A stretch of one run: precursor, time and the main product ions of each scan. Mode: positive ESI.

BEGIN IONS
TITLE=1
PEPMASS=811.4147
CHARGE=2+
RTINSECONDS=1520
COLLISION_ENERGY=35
308.258 3
439.179 2
456.270 3
538.295 3
555.267 2
666.040 19
666.912 5
679.779 32
680.437 48
681.376 4
722.587 17
723.445 6
727.823 5
728.681 2
736.328 77
737.017 100
737.935 5
780.525 2
788.109 24
788.966 6
793.257 10
794.119 7
801.771 9
994.467 7
995.495 4
1065.528 10
1066.497 6
1164.542 20
1165.577 17
1166.619 5
1221.570 8
1222.617 6
1223.615 3
END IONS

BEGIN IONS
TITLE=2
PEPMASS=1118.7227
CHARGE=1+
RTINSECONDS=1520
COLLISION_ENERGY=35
648.600 100
758.650 13
791.014 56
875.474 23
892.650 63
956.265 31
1086.025 24
1087.050 12
1100.333 29
END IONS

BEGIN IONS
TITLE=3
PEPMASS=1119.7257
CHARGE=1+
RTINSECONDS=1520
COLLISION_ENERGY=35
434.450 100
453.437 88
485.355 76
583.368 27
761.513 48
763.426 14
893.996 39
907.207 23
954.187 85
971.617 22
988.730 39
989.818 16
999.166 71
1045.143 44
1065.206 43
1065.897 51
1092.387 64
1101.608 23
END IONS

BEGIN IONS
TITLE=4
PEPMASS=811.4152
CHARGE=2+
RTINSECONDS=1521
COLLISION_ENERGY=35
308.333 3
439.152 3
456.218 2
555.342 3
666.186 17
680.092 67
680.988 13
722.649 18
723.439 6
727.715 5
728.554 5
736.327 67
737.003 100
737.961 5
780.371 3
788.202 25
788.968 4
793.101 8
793.990 5
801.389 3
802.172 8
994.457 7
995.483 3
1065.505 9
1066.498 7
1164.609 22
1165.613 17
1166.562 5
1221.608 10
1222.540 6
END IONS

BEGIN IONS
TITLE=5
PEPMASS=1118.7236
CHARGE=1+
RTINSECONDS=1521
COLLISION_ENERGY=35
500.390 23
738.548 22
877.787 20
894.120 100
920.541 9
938.817 31
987.763 10
1005.616 7
1086.668 56
END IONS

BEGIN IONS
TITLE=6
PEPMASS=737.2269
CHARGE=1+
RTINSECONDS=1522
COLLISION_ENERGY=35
207.082 14
291.058 2
332.880 2
351.078 14
369.145 100
END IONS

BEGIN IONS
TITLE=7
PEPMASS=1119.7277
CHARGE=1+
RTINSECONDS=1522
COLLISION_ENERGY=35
335.306 27
452.416 20
566.640 100
649.585 13
680.175 42
777.422 20
810.674 30
945.572 39
962.859 23
1043.827 28
END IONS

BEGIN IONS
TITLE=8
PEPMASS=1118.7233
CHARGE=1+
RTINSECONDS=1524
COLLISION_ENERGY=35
893.471 48
922.000 53
1100.990 100
END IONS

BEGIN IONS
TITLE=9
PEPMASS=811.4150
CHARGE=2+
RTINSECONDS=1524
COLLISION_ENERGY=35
308.190 2
666.154 14
667.045 3
680.168 50
681.042 9
722.686 12
723.500 4
727.696 4
728.351 2
736.656 100
737.462 23
788.247 18
788.969 4
793.379 6
793.985 4
801.838 5
802.554 2
994.480 4
995.407 3
1065.492 7
1066.543 5
1164.548 13
1165.581 12
1166.627 4
1221.613 6
1222.534 6
1223.627 3
END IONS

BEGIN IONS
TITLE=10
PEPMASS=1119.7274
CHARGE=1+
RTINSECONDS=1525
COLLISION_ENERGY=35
732.800 14
828.536 58
895.245 13
910.213 21
957.546 40
989.994 8
1005.901 12
1025.487 100
1046.117 14
END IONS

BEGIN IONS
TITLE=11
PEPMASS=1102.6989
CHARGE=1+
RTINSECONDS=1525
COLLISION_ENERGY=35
339.281 7
357.180 3
391.207 4
485.273 26
486.244 20
487.309 6
504.358 8
505.268 3
514.247 3
598.148 3
599.352 4
607.215 7
608.371 5
620.432 2
632.373 2
637.210 3
647.304 27
648.255 22
665.220 100
666.301 67
745.475 3
746.506 3
874.406 3
875.304 2
891.354 7
892.411 13
893.374 8
970.434 4
971.569 7
988.356 3
989.491 5
1043.480 9
1044.489 17
1074.399 3
1083.570 13
1084.664 36
END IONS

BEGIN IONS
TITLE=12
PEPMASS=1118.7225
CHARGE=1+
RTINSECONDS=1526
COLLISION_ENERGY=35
610.363 31
738.328 18
876.497 30
894.159 36
1012.383 100
1075.869 23
1086.741 36
END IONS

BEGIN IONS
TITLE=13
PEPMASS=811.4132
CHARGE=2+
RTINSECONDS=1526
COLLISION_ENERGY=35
666.103 13
667.078 3
680.133 46
680.887 9
722.510 6
723.219 7
727.657 3
736.655 100
737.537 15
788.153 18
788.933 4
793.001 4
793.833 7
801.748 7
994.492 3
1065.483 6
1066.559 4
1164.500 14
1165.582 10
1166.476 4
1221.592 6
1222.650 4
END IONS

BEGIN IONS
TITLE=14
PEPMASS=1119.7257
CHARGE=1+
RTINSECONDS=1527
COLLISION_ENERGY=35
376.186 26
629.227 18
810.727 100
833.492 15
869.975 36
894.406 62
896.600 40
925.537 48
958.226 12
990.735 48
END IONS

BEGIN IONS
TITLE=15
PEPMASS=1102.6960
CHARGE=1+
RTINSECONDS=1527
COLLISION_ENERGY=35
339.259 6
357.321 3
372.256 3
391.251 3
485.278 21
486.219 16
487.140 3
504.271 6
514.347 4
536.193 4
598.326 2
599.606 2
607.155 8
608.494 4
632.347 5
637.462 4
647.244 30
648.326 17
665.262 100
666.362 41
730.324 3
745.398 4
834.499 3
875.344 2
891.508 11
892.466 9
893.335 4
970.490 5
971.444 7
989.346 3
1043.362 15
1044.482 11
1073.736 2
1083.565 21
1084.522 29
END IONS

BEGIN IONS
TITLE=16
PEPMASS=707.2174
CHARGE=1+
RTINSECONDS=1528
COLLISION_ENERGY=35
207.109 30
291.164 2
321.193 6
339.129 52
351.130 13
368.988 100
END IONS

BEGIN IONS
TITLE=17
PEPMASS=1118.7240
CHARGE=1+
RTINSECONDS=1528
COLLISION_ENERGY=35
519.356 42
649.467 77
682.325 92
1086.727 100
END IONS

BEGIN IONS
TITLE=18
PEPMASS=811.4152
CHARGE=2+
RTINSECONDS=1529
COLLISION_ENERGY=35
308.228 3
666.110 13
666.983 3
680.116 45
680.973 10
722.613 11
723.448 3
728.065 4
736.596 100
737.492 21
788.124 17
788.900 5
793.164 7
794.067 4
801.485 3
802.241 4
994.486 3
1065.479 6
1066.465 5
1067.448 2
1164.561 14
1165.592 11
1166.630 4
1221.555 6
1222.544 5
END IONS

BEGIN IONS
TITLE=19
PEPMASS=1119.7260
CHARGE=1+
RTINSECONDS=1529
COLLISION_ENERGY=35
357.302 72
632.573 15
679.835 48
729.046 28
758.832 19
858.638 28
879.471 80
937.759 100
1083.994 41
END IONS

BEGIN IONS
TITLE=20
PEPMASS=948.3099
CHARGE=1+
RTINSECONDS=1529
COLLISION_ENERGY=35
418.094 19
439.450 19
512.397 30
561.611 18
592.433 100
629.441 87
639.319 70
654.672 57
668.539 25
749.901 14
769.244 9
786.333 20
814.392 40
850.813 56
857.763 15
929.315 43
930.478 79
END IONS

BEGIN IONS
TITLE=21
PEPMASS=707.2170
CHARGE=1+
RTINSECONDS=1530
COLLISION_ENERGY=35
207.081 32
321.076 6
339.103 53
351.149 13
369.002 100
END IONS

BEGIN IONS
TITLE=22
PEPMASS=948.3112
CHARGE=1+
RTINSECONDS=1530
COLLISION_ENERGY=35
592.868 14
605.418 10
618.571 22
635.229 24
640.126 22
722.542 51
739.815 11
745.145 10
749.618 13
767.115 29
768.232 27
775.353 11
784.259 4
786.019 6
801.309 46
852.494 31
890.326 39
904.597 8
906.965 12
925.357 11
930.460 100
933.252 21
END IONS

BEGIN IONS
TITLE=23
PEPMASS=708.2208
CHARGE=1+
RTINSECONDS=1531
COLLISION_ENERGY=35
207.113 77
208.183 19
217.180 3
225.003 2
235.077 3
304.033 2
317.699 3
339.034 76
340.113 62
350.993 17
352.062 8
369.027 100
370.089 89
383.455 2
422.045 2
440.189 3
478.402 2
480.260 3
496.537 5
528.496 2
546.084 4
595.485 30
596.412 12
610.296 2
620.009 4
623.127 3
END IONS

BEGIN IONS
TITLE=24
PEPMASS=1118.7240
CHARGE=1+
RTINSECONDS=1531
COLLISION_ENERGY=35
649.782 100
827.346 51
916.788 79
END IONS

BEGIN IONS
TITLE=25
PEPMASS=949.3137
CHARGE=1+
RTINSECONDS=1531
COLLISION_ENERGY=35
347.111 5
388.402 18
429.691 7
448.318 11
501.429 6
503.445 20
512.318 11
561.224 68
573.710 12
580.023 6
592.492 100
593.550 5
612.445 19
622.494 25
636.789 32
661.574 36
705.131 15
722.567 50
723.249 23
732.253 21
737.903 26
739.667 53
740.434 12
749.581 52
750.596 74
768.455 23
783.413 21
786.487 28
817.581 16
818.297 29
830.901 5
895.332 6
930.557 87
931.566 16
END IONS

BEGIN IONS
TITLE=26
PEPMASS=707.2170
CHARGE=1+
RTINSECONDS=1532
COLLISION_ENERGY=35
207.120 27
321.019 7
339.033 56
351.018 10
369.103 100
END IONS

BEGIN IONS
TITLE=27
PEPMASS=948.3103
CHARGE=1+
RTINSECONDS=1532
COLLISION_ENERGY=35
361.328 24
567.227 40
579.345 9
591.305 30
628.269 55
641.485 31
662.804 32
699.314 53
706.942 85
722.065 34
731.578 20
738.612 42
749.434 37
767.665 19
785.300 100
814.039 28
822.440 25
836.234 51
882.187 10
915.217 57
929.529 32
END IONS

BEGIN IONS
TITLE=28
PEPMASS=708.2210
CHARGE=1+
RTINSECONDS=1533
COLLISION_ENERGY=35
207.179 30
208.180 14
285.233 2
303.040 2
321.239 9
322.262 3
339.040 75
340.063 49
350.979 12
352.110 7
369.091 100
370.023 55
544.717 4
545.872 2
595.572 18
613.655 2
618.685 2
689.178 2
END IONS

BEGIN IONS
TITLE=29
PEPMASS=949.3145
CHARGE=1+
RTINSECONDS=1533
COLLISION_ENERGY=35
403.349 14
415.246 17
430.971 7
501.454 37
502.669 20
505.589 25
547.642 31
561.548 14
563.491 20
570.149 26
592.541 81
655.568 17
664.536 11
722.400 56
723.452 26
739.333 100
740.540 76
749.400 82
750.683 30
768.379 43
769.189 7
801.125 12
814.792 17
815.641 12
817.521 30
835.355 46
837.541 43
864.497 30
898.383 18
905.298 44
912.305 19
913.416 12
916.475 17
930.610 19
931.601 19
END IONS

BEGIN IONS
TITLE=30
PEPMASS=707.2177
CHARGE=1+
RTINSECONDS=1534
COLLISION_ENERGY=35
207.165 32
321.093 6
339.070 53
351.057 15
369.012 100
END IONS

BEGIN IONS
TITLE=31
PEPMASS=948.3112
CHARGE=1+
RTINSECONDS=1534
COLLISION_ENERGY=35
304.210 6
332.311 18
369.096 15
462.395 17
486.266 25
557.449 7
560.904 6
592.097 12
625.227 8
654.626 23
655.434 34
703.363 18
706.730 7
722.361 7
723.434 14
739.537 35
749.018 22
767.827 25
785.298 23
786.524 6
835.771 20
846.314 21
849.445 37
868.410 31
923.435 100
930.820 16
END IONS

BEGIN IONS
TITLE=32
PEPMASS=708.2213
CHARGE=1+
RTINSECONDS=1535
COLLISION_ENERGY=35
207.177 33
208.238 12
213.146 2
217.025 4
218.767 4
303.179 6
321.140 7
322.173 9
339.032 91
340.186 65
351.138 21
352.218 12
369.038 100
370.182 94
447.310 2
474.697 4
479.091 2
545.729 3
546.435 2
578.818 4
595.524 48
596.703 7
610.376 3
643.467 5
672.372 2
688.984 6
689.590 3
691.129 5
END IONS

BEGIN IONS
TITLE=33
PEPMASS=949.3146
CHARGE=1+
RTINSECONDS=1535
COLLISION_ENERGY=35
337.003 5
410.395 14
486.544 11
487.445 10
501.300 12
540.356 3
561.972 16
569.193 10
592.412 52
593.575 16
627.501 3
634.997 4
679.309 9
722.616 100
723.649 17
739.641 77
740.486 27
749.447 20
759.362 19
765.398 5
772.387 20
778.509 11
780.565 8
787.581 6
814.619 4
819.695 12
825.446 5
836.503 5
852.695 16
862.640 12
871.931 8
903.596 14
919.117 3
930.332 19
931.122 4
931.827 5
END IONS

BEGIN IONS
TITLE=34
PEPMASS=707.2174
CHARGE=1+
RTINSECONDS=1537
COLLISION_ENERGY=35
207.127 34
321.089 7
339.086 69
351.111 11
369.055 100
544.703 3
595.546 3
689.151 2
END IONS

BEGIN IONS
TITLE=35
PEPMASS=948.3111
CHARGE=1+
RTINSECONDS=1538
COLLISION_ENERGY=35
407.153 18
484.267 27
486.298 23
590.625 11
592.456 35
646.462 10
681.297 11
707.268 8
722.580 94
739.535 100
747.521 15
749.577 16
750.465 20
767.055 11
768.571 13
786.064 43
792.103 5
812.200 30
818.400 33
820.145 6
821.747 36
829.368 3
894.455 10
916.127 8
930.424 91
932.050 35
END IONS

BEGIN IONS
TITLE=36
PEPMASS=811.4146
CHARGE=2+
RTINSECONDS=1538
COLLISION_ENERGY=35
308.152 2
456.224 2
666.192 15
667.029 3
680.140 54
681.007 11
722.421 6
723.143 10
727.770 3
728.459 4
736.658 100
737.587 17
787.631 2
788.280 18
788.998 5
793.286 8
794.133 6
801.478 3
802.235 3
994.395 3
995.539 3
1065.511 5
1066.456 5
1164.580 15
1165.608 13
1166.697 4
1221.553 6
1222.650 5
END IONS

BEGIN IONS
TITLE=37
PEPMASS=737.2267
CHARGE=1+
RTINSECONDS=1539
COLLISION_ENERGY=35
207.137 11
291.134 3
351.138 10
368.981 100
END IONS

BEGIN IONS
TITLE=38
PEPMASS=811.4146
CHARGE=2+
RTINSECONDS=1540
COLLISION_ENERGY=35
308.298 3
456.142 2
538.420 2
666.128 11
680.101 54
680.967 10
722.684 15
723.617 2
727.598 4
728.591 3
736.602 100
737.467 22
788.151 18
789.019 6
793.223 8
794.059 4
801.437 2
802.111 4
994.503 4
995.539 2
1065.444 7
1066.473 5
1164.563 17
1165.594 13
1166.491 3
1221.624 6
1222.547 5
END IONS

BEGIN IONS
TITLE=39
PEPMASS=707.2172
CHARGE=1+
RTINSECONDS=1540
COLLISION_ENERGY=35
207.207 28
291.144 2
321.145 5
339.174 58
351.144 16
369.055 100
501.914 2
565.250 2
595.547 9
609.554 2
689.475 5
END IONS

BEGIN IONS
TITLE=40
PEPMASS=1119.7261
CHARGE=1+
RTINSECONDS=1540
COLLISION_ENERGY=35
743.866 43
751.393 26
786.246 12
810.375 51
846.561 33
900.358 10
928.776 13
958.390 43
1008.434 100
1055.875 18
1075.941 73
END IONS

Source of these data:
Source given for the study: Brassica oleracea var. capitata
Instrument: LTQ-FT (Thermo Fisher Scientific)
This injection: organism: Brassica oleracea var. capitata; tissue: leaf; cultivar: Kinkei201gou
Title: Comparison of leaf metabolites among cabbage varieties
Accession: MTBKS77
